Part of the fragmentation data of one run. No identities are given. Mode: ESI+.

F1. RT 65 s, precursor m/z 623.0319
DOMINANT:
540.003 / 623.032
MAJOR:
393.962 / 455.980 / 475.987 / 477.985 / 558.015
MINOR:
289.930 / 290.914 / 331.943 / 351.950 / 353.945 / 413.969 / 415.966 / 457.979 / 478.987 / 541.007

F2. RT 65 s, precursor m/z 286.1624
DOMINANT:
116.044 / 173.070
MAJOR:
86.067 / 127.060 / 129.077 / 152.032
MINOR:
70.033 / 84.014 / 84.051 / 98.033 / 105.004 / 110.042 / 112.059 / 115.059 / 143.094 / 157.084 / 174.075 / 183.131 / 197.019 / 226.099 / 239.136 / 268.114

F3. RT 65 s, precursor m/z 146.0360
DOMINANT:
146.037
MAJOR:
91.025
MINOR:
77.006 / 105.017 / 117.030 / 118.038 / 123.991 / 128.023 / 129.025 / 143.048 / 144.055
TRACE:
86.028 / 104.022 / 121.995 / 126.009

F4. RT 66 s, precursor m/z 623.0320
DOMINANT:
540.003 / 623.031
MAJOR:
393.963 / 455.980 / 475.989 / 477.985 / 558.015
MINOR:
289.931 / 290.913 / 291.926 / 331.943 / 351.953 / 353.947 / 413.970 / 415.966 / 457.979 / 541.005 / 559.019

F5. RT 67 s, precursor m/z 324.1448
DOMINANT:
120.054 / 144.057
MAJOR:
70.033 / 166.063
MINOR:
86.030 / 96.015 / 101.031 / 110.044 / 113.045 / 116.045 / 127.014 / 131.057 / 143.049 / 145.061 / 156.056 / 168.050 / 185.089 / 186.070 / 190.070 / 213.105 / 227.121 / 308.148

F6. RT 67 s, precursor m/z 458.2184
DOMINANT:
288.106
MAJOR:
70.033 / 116.043 / 143.093 / 155.058 / 229.136
MINOR:
84.052 / 86.068 / 102.028 / 110.044 / 127.059 / 129.075 / 144.055 / 157.074 / 191.046 / 196.968 / 231.080 / 255.081 / 270.094 / 280.100 / 289.107 / 373.169

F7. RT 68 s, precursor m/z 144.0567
DOMINANT:
115.027 / 117.033 / 144.056
MAJOR:
91.024 / 116.030 / 127.029 / 128.025 / 142.041
MINOR:
77.007 / 89.008 / 90.015 / 103.025 / 118.036 / 129.031
TRACE:
65.006 / 86.070 / 102.020 / 104.020 / 113.004 / 121.993 / 126.016

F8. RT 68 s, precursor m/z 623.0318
DOMINANT:
540.003 / 623.030
MAJOR:
393.963 / 455.983 / 475.988 / 477.986 / 558.014
MINOR:
289.931 / 331.942 / 351.951 / 353.944 / 413.969 / 415.964 / 457.977 / 478.981 / 541.009

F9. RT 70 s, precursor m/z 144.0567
DOMINANT:
115.028 / 144.056
MAJOR:
91.024 / 117.032 / 142.041
MINOR:
77.008 / 90.017 / 116.032 / 118.037 / 127.028 / 128.025 / 129.028
TRACE:
89.008 / 92.028 / 103.024 / 105.017 / 126.021

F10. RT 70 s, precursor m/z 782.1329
DOMINANT:
144.057
MAJOR:
161.085 / 622.030
MINOR:
145.060
TRACE:
623.031

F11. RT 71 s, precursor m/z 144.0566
DOMINANT:
115.027 / 144.056
MAJOR:
91.025 / 116.033 / 117.032 / 142.041
MINOR:
89.009 / 90.016 / 103.025 / 118.038 / 127.028 / 128.025 / 129.030
TRACE:
77.008 / 92.028 / 95.020 / 102.016 / 105.016 / 126.020

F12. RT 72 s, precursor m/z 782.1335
DOMINANT:
144.057
MAJOR:
161.085 / 622.028
MINOR:
145.060
TRACE:
162.087 / 623.033

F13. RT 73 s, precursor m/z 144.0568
DOMINANT:
115.027 / 144.056
MAJOR:
91.025 / 116.033 / 117.033 / 142.041
MINOR:
77.007 / 89.009 / 90.017 / 103.025 / 118.039 / 127.028 / 128.024 / 129.031
TRACE:
92.028 / 95.020 / 102.017 / 105.017 / 126.020

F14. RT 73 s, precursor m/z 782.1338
DOMINANT:
144.057
MAJOR:
161.085 / 622.029
MINOR:
145.059
TRACE:
162.088 / 623.034

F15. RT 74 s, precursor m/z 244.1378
DOMINANT:
84.998 / 144.057
MAJOR:
127.007
MINOR:
83.020 / 84.015 / 84.049 / 86.001 / 86.064 / 118.035 / 126.001 / 130.039 / 132.018 / 143.049 / 146.036 / 155.030 / 158.036 / 160.056 / 163.010 / 170.052 / 185.062 / 199.066 / 228.056

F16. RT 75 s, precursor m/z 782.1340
DOMINANT:
144.057
MAJOR:
161.085 / 622.029
MINOR:
145.060
TRACE:
162.088 / 623.032

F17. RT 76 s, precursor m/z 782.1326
DOMINANT:
144.057
MAJOR:
161.084 / 622.029
MINOR:
145.060
TRACE:
623.035

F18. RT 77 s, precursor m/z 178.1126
DOMINANT:
149.084
MAJOR:
121.049 / 161.085 / 178.112
MINOR:
134.072 / 148.075 / 150.085
TRACE:
94.033 / 104.021 / 106.036 / 117.032 / 120.043 / 130.040 / 132.053 / 133.051 / 135.066 / 160.020

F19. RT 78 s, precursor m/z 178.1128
DOMINANT:
149.084 / 178.112
MAJOR:
121.050 / 161.085
MINOR:
133.051 / 134.070 / 135.067 / 148.077 / 150.085
TRACE:
91.027 / 94.035 / 120.054 / 130.037 / 130.976 / 132.057 / 144.056 / 147.070 / 160.019 / 162.088

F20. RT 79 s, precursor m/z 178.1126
DOMINANT:
149.083
MAJOR:
161.085 / 178.113
MINOR:
120.054 / 121.050 / 132.055 / 134.073 / 135.067 / 148.076 / 150.086
TRACE:
94.036 / 115.029 / 133.051

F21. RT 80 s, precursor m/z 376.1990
DOMINANT:
84.050 / 129.077 / 209.074 / 227.085
MAJOR:
86.068 / 132.056 / 136.052 / 139.062 / 170.038 / 199.090 / 245.100
MINOR:
70.033 / 120.052 / 130.025 / 130.081 / 144.059 / 187.066 / 188.051 / 210.075 / 263.104 / 358.182 / 376.197

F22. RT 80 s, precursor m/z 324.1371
DOMINANT:
144.056
MAJOR:
120.969 / 131.056 / 133.077 / 137.997 / 145.060
MINOR:
70.033 / 91.023 / 91.985 / 110.043 / 119.988 / 120.054 / 132.022 / 148.050 / 159.054 / 183.064 / 185.082 / 201.086 / 205.077 / 205.116 / 213.104 / 282.163

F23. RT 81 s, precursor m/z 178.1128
DOMINANT:
149.083
MAJOR:
121.050 / 161.085 / 178.113
MINOR:
120.054 / 132.054 / 135.066 / 148.076 / 150.085
TRACE:
103.026 / 106.037 / 108.052 / 118.037 / 122.049 / 132.020 / 133.052 / 134.072 / 136.073 / 147.067 / 151.097 / 162.086

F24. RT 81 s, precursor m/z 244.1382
DOMINANT:
84.998
MAJOR:
83.018 / 155.031
MINOR:
77.007 / 82.027 / 84.017 / 84.049 / 86.001 / 92.021 / 116.033 / 130.040 / 144.058 / 146.035 / 158.048 / 159.070 / 164.018 / 184.113 / 185.057 / 187.055 / 197.083 / 199.066 / 228.063

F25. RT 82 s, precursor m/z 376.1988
DOMINANT:
84.050 / 129.077 / 209.073
MAJOR:
170.036 / 227.084 / 245.098
MINOR:
86.066 / 120.054 / 130.060 / 130.078 / 144.057 / 183.096 / 196.112 / 199.085 / 201.101 / 202.088 / 210.076 / 213.106 / 228.089 / 263.109 / 359.170 / 376.198

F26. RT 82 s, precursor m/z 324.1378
DOMINANT:
144.057
MAJOR:
120.969 / 145.060
MINOR:
70.032 / 84.014 / 88.010 / 110.045 / 119.985 / 120.054 / 131.057 / 132.059 / 136.049 / 156.059 / 166.063 / 174.054 / 201.078 / 202.088 / 205.080 / 213.107 / 235.979 / 282.167 / 322.162

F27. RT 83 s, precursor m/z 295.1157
DOMINANT:
120.054
MAJOR:
84.014 / 136.051
MINOR:
91.024 / 103.026 / 121.059 / 130.025 / 131.023 / 149.035 / 166.065 / 186.070 / 189.053 / 232.081
TRACE:
84.052 / 107.021 / 119.023 / 146.034 / 188.053

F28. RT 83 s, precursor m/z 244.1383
DOMINANT:
84.998
MAJOR:
83.019 / 199.066
MINOR:
68.018 / 81.995 / 86.002 / 86.066 / 101.031 / 114.065 / 123.980 / 129.078 / 130.040 / 138.997 / 142.025 / 144.050 / 144.078 / 155.033 / 156.057 / 164.009 / 183.057 / 185.059 / 187.058

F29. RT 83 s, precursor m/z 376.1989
DOMINANT:
84.050 / 129.077 / 209.072
MAJOR:
227.086
MINOR:
86.066 / 116.045 / 130.025 / 139.062 / 147.087 / 170.038 / 171.038 / 182.056 / 185.070 / 199.089 / 200.067 / 201.105 / 210.077 / 213.106 / 245.099 / 263.110 / 270.167 / 358.180

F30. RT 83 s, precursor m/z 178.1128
DOMINANT:
149.083
MAJOR:
120.054 / 121.050 / 148.075 / 161.084 / 178.112
MINOR:
103.026 / 134.071 / 150.084
TRACE:
77.006 / 84.048 / 91.025 / 104.025 / 106.038 / 122.050 / 130.982 / 132.057 / 135.031 / 135.066 / 143.047 / 151.099 / 162.087

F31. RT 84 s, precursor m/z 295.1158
DOMINANT:
120.054
MAJOR:
84.014 / 136.051
MINOR:
91.026 / 103.026 / 119.022 / 121.058 / 166.064 / 186.071 / 188.052 / 189.053 / 232.079
TRACE:
107.022 / 130.023 / 131.024 / 144.057 / 146.036 / 147.039 / 149.037 / 278.091

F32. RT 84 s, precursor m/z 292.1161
DOMINANT:
120.054 / 188.050
MAJOR:
84.014 / 132.055 / 136.052 / 146.036 / 159.069 / 186.070
MINOR:
91.024 / 103.026 / 107.020 / 118.037 / 130.038 / 131.023 / 144.057 / 147.038 / 166.064 / 170.039 / 189.054 / 205.080 / 232.080
TRACE:
121.058

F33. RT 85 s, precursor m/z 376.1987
DOMINANT:
84.050 / 129.076 / 209.074
MAJOR:
170.038 / 227.084
MINOR:
86.066 / 116.006 / 130.026 / 130.082 / 139.063 / 164.047 / 182.060 / 184.073 / 191.061 / 199.087 / 201.103 / 210.078 / 228.093 / 245.099 / 263.110 / 340.171 / 376.200

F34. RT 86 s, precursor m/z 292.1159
DOMINANT:
120.054 / 146.036 / 188.050
MAJOR:
84.014 / 136.050 / 144.056 / 159.069
MINOR:
91.024 / 103.026 / 115.022 / 118.039 / 119.022 / 130.038 / 131.024 / 132.055 / 147.038 / 166.064 / 170.038 / 186.071 / 189.053 / 205.078 / 232.081

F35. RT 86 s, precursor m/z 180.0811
DOMINANT:
103.026 / 120.054
MAJOR:
149.083
MINOR:
77.007 / 91.024 / 93.041 / 121.042 / 121.055 / 161.083 / 178.112
TRACE:
104.029 / 105.016 / 118.040 / 134.070 / 150.085 / 163.066

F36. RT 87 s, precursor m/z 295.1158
DOMINANT:
120.054
MAJOR:
84.014 / 136.051
MINOR:
91.025 / 103.026 / 119.023 / 121.058 / 130.025 / 131.024 / 166.064 / 186.071 / 189.054 / 232.079
TRACE:
107.022 / 146.035 / 147.038 / 149.037 / 188.049 / 278.089

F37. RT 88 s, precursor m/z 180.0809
DOMINANT:
120.054
MAJOR:
103.026
MINOR:
77.007 / 91.024 / 93.040 / 121.039 / 121.056 / 149.083 / 178.113
TRACE:
104.029 / 105.017 / 161.084 / 163.066

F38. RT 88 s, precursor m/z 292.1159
DOMINANT:
120.054 / 188.050
MAJOR:
136.050 / 144.056 / 146.036
MINOR:
84.014 / 103.026 / 118.038 / 130.039 / 132.056 / 147.038 / 159.069 / 166.065 / 170.038 / 186.072 / 189.053 / 205.079 / 232.081
TRACE:
119.022 / 121.058 / 131.022 / 278.085

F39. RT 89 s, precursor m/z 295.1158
DOMINANT:
120.054
MAJOR:
84.014 / 136.051
MINOR:
91.025 / 103.025 / 119.023 / 121.057 / 131.024 / 166.064 / 186.071 / 189.055 / 232.080
TRACE:
107.021 / 130.025 / 144.056 / 146.037 / 147.039 / 149.037 / 187.073 / 188.050 / 278.088

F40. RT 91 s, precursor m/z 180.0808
DOMINANT:
103.026 / 120.054
MINOR:
91.025 / 93.042 / 121.039 / 121.055 / 149.084 / 178.113
TRACE:
77.006 / 95.021 / 104.029 / 105.013 / 110.032 / 134.071 / 148.076 / 161.082

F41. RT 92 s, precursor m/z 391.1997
DOMINANT:
230.122
MAJOR:
212.110 / 231.124 / 307.152 / 355.176
MINOR:
116.044 / 164.085 / 194.098 / 213.115 / 229.138 / 242.086 / 248.134 / 308.156 / 337.165 / 356.179 / 373.187
TRACE:
86.066 / 128.083 / 138.030 / 170.095 / 184.077 / 194.060

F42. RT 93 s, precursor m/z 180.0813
DOMINANT:
103.026 / 120.054
MAJOR:
149.083 / 178.111
MINOR:
77.008 / 91.024 / 93.040 / 95.018 / 105.020 / 121.037 / 132.056 / 134.068 / 151.012 / 161.085 / 176.958
TRACE:
108.016

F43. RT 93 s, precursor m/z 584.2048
DOMINANT:
325.088
MAJOR:
147.035 / 177.012 / 231.026 / 454.135
MINOR:
130.007 / 149.051 / 181.025 / 199.051 / 254.047 / 293.086 / 308.065 / 326.090 / 327.083 / 340.117 / 379.099 / 436.126 / 437.143 / 438.152 / 566.189 / 567.204 / 584.206

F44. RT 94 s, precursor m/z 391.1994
DOMINANT:
230.121
MAJOR:
212.110 / 307.152 / 355.176
MINOR:
116.044 / 164.085 / 194.099 / 229.138 / 231.125 / 242.087 / 248.134 / 308.156 / 337.167 / 356.180 / 373.188
TRACE:
98.068 / 128.082 / 184.076 / 194.062 / 213.115

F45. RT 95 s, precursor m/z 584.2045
DOMINANT:
325.089
MAJOR:
147.035 / 231.026 / 454.134
MINOR:
149.050 / 177.013 / 199.053 / 208.986 / 254.046 / 293.087 / 296.061 / 308.063 / 326.090 / 327.083 / 379.104 / 436.124 / 437.150 / 438.150 / 455.141 / 566.196 / 567.192 / 584.204

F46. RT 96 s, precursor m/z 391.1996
DOMINANT:
230.122
MAJOR:
212.109 / 307.153 / 355.176
MINOR:
116.043 / 128.082 / 164.085 / 194.098 / 229.137 / 231.124 / 242.085 / 308.156 / 337.165 / 373.189
TRACE:
86.066 / 98.068 / 170.095 / 184.076 / 194.059 / 213.114 / 248.134 / 356.183

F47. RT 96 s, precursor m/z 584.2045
DOMINANT:
325.088
MAJOR:
147.034 / 177.012 / 231.026 / 326.092 / 454.137
MINOR:
149.051 / 181.026 / 222.055 / 227.086 / 232.029 / 254.045 / 288.056 / 293.086 / 327.086 / 379.101 / 436.123 / 437.145 / 455.150 / 509.168 / 566.192 / 584.200

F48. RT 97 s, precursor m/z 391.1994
DOMINANT:
230.121
MAJOR:
212.111 / 307.153 / 355.176
MINOR:
116.044 / 128.082 / 164.085 / 194.098 / 213.114 / 229.138 / 231.125 / 242.086 / 248.133 / 308.156 / 356.180 / 373.189
TRACE:
86.066 / 168.079 / 170.058 / 184.075 / 194.061 / 337.165

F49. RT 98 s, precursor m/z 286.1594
DOMINANT:
114.027
MAJOR:
127.062 / 142.099 / 152.032 / 155.058
MINOR:
70.032 / 81.017 / 84.999 / 107.058 / 120.053 / 130.041 / 143.098 / 144.057 / 146.035 / 194.133 / 207.078 / 208.042 / 223.130 / 229.135 / 240.143 / 249.141 / 286.158

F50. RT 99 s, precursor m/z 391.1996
DOMINANT:
230.122
MAJOR:
212.110 / 307.153 / 355.177
MINOR:
116.044 / 164.085 / 229.138 / 231.125 / 242.086 / 248.132 / 308.155 / 337.167 / 373.189
TRACE:
86.067 / 98.068 / 128.081 / 165.089 / 170.060 / 194.099 / 213.114 / 356.180

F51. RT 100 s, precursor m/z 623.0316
DOMINANT:
540.003 / 623.032
MAJOR:
393.962 / 455.982 / 477.985 / 558.016
MINOR:
289.931 / 331.944 / 351.952 / 413.970 / 415.966 / 457.981 / 475.989 / 541.006

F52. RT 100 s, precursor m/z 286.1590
DOMINANT:
114.028
MAJOR:
127.060 / 142.099 / 155.058
MINOR:
70.033 / 86.066 / 100.047 / 115.030 / 116.046 / 120.054 / 129.074 / 136.051 / 143.095 / 144.079 / 147.056 / 156.059 / 158.036 / 194.136 / 197.016 / 222.129 / 240.138 / 286.158

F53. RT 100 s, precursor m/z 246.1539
DOMINANT:
84.998
MINOR:
144.078 / 187.075 / 246.155
TRACE:
84.051 / 86.001 / 102.027 / 144.057

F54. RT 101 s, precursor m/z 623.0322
DOMINANT:
540.003 / 623.032
MAJOR:
393.961 / 475.991 / 477.983 / 558.014
MINOR:
289.928 / 331.943 / 351.951 / 413.969 / 415.966 / 455.981 / 457.979 / 541.004

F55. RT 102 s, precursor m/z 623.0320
DOMINANT:
540.004 / 623.032
MAJOR:
393.963 / 475.989 / 477.986 / 558.014
MINOR:
289.930 / 331.942 / 351.949 / 353.944 / 395.961 / 413.970 / 415.966 / 455.982 / 457.982 / 541.007
TRACE:
478.982

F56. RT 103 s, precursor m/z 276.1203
DOMINANT:
146.037 / 188.051
MAJOR:
144.057
MINOR:
118.041 / 130.040 / 132.055 / 149.035 / 159.070 / 170.038 / 189.055 / 205.077
TRACE:
110.042 / 142.041 / 143.049 / 158.064 / 171.042

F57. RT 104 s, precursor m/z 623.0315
DOMINANT:
540.003 / 623.032
MAJOR:
393.961 / 455.982 / 475.988 / 477.984 / 558.014
MINOR:
269.921 / 289.930 / 331.943 / 333.940 / 351.950 / 353.948 / 395.959 / 413.969 / 415.964 / 457.977 / 541.005

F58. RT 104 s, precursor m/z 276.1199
DOMINANT:
146.036 / 188.050
MAJOR:
144.058
MINOR:
118.039 / 130.042 / 132.056 / 147.039 / 149.036 / 159.069 / 170.039 / 189.056 / 205.077
TRACE:
131.044 / 143.048 / 160.071 / 168.060

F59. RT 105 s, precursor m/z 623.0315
DOMINANT:
540.003 / 623.031
MAJOR:
393.962 / 475.989 / 477.984 / 558.014
MINOR:
289.930 / 290.914 / 331.942 / 351.951 / 413.972 / 415.966 / 455.982 / 457.978 / 541.009
TRACE:
125.965 / 353.948

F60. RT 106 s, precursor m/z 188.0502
DOMINANT:
115.026 / 142.041 / 170.038
MAJOR:
116.024 / 118.036 / 140.025 / 143.047
MINOR:
84.049 / 141.030 / 144.078 / 146.034 / 156.059 / 168.055 / 171.044

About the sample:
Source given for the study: Several mushrooms species
MS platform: impact HD
Material: mushroom fruiting body tissue
Extract: methanol
Setting: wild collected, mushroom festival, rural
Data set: Mount Pisgah Mushrooms 2019 Samples
Repository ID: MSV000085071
